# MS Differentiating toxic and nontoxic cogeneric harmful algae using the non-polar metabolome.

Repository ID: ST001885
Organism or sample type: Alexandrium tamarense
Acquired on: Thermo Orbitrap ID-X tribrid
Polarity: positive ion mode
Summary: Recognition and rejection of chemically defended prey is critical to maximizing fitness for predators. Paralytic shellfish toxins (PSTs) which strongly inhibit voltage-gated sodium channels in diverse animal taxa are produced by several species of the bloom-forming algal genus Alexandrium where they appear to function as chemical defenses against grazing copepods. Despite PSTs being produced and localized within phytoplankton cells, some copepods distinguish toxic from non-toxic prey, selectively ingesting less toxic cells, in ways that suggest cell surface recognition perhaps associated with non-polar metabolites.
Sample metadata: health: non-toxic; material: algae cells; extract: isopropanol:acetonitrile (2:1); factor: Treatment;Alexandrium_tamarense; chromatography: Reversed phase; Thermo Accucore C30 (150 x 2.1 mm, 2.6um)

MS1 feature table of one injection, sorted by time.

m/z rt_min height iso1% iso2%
1534.304 8.23 7.7e5 110 65
1605.380 8.23 6.7e5 84 -
1064.885 8.23 3.8e5 - -
436.342 8.23 3.2e5 - -
904.775 8.24 2.0e6 64 25
1167.935 8.24 4.0e5 - -
854.720 8.24 3.3e5 - -
464.373 8.24 3.2e5 - -
900.801 8.25 1.4e6 62 -
972.802 8.25 8.8e5 58 -
1706.445 8.25 6.5e5 105 61
929.836 8.25 4.0e5 - -
1646.278 8.25 3.5e5 120 -
875.780 8.26 3.0e6 27 -
1190.932 8.26 1.2e6 - -
1680.431 8.26 1.1e6 114 68
888.802 8.26 8.3e5 - -
1089.889 8.26 7.4e5 - -
979.852 8.26 6.9e5 - -
876.783 8.26 4.9e5 - -
950.804 8.26 4.8e5 - -
919.698 8.26 3.9e5 - -
1701.491 8.27 2.8e6 93 57
950.817 8.27 2.7e6 79 -
1827.538 8.27 2.2e6 106 67
1756.462 8.27 1.6e6 100 71
173.448 8.27 1.2e6 - -
1833.496 8.27 8.7e5 35 -
1166.932 8.27 6.3e5 - -
1783.477 8.27 6.0e5 54 -
577.519 8.27 5.5e5 - -
867.684 8.27 4.0e5 - -
902.817 8.28 1.6e6 69 -
983.874 8.28 1.0e6 - -
887.782 8.28 9.3e5 - -
856.775 8.28 7.9e5 62 -
928.833 8.28 7.3e5 - -
808.739 8.28 6.6e5 - -
938.817 8.28 6.5e5 - -
1217.951 8.28 5.2e5 - -
1140.916 8.29 1.4e6 76 -
551.503 8.29 1.3e6 35 -
978.848 8.29 1.0e6 - -
573.488 8.29 8.9e5 45 -
937.796 8.29 7.8e5 - -
970.716 8.29 6.3e5 - -
809.743 8.29 5.7e5 - -
889.805 8.29 5.1e5 - -
995.729 8.29 5.1e5 - -
1832.493 8.29 4.6e5 - -
964.832 8.29 4.5e5 72 -
361.222 8.29 4.0e5 - -
1730.446 8.29 1.8e6 160 88
1806.478 8.29 1.4e6 120 92
910.786 8.29 7.5e5 85 -
918.703 8.29 6.5e5 - -
1759.472 8.29 6.4e5 - -
943.715 8.29 5.3e5 - -
904.735 8.29 4.3e5 - -
372.319 8.29 3.3e5 - -
1851.374 8.29 3.0e5 - -
1780.462 8.30 1.3e6 114 77
926.808 8.30 9.1e5 - -
1216.947 8.30 7.3e5 - -
1050.848 8.30 6.1e5 54 -
782.723 8.30 6.0e5 - -
1734.517 8.30 4.9e5 137 -
939.820 8.30 4.3e5 - -
870.755 8.31 2.4e6 67 -
1152.895 8.31 2.1e6 97 41
1066.900 8.31 3.1e5 - -
917.699 8.32 1.0e6 - -
1240.948 8.32 6.2e5 - -
969.713 8.32 5.6e5 - -
1001.836 8.32 5.2e5 - -
879.732 8.32 3.4e5 - -
908.807 8.33 5.7e5 59 -
1868.503 8.35 1.2e6 178 -
834.755 8.35 9.0e5 58 25
1058.911 8.35 4.5e5 74 33
472.436 8.35 3.5e5 - -
1939.582 8.35 3.1e5 101 88
1192.948 8.36 1.5e6 81 36
1018.880 8.36 1.2e6 73 32
979.772 8.36 8.6e5 69 23
998.817 8.36 8.4e5 79 -
1044.895 8.36 6.0e5 60 -
1168.947 8.36 3.8e5 - -
953.757 8.37 2.2e6 68 20
1032.895 8.37 8.2e5 76 -
1197.903 8.37 4.8e5 95 35
1142.932 8.38 8.8e5 94 40
226.951 8.39 3.7e5 - -
393.298 8.39 3.6e5 - -
1147.887 8.39 3.4e5 94 39
413.266 8.40 1.5e6 25 5
301.141 8.41 5.5e5 - -
1160.979 8.41 3.1e5 95 38
929.757 8.41 1.3e6 63 29
903.741 8.41 1.2e6 55 19
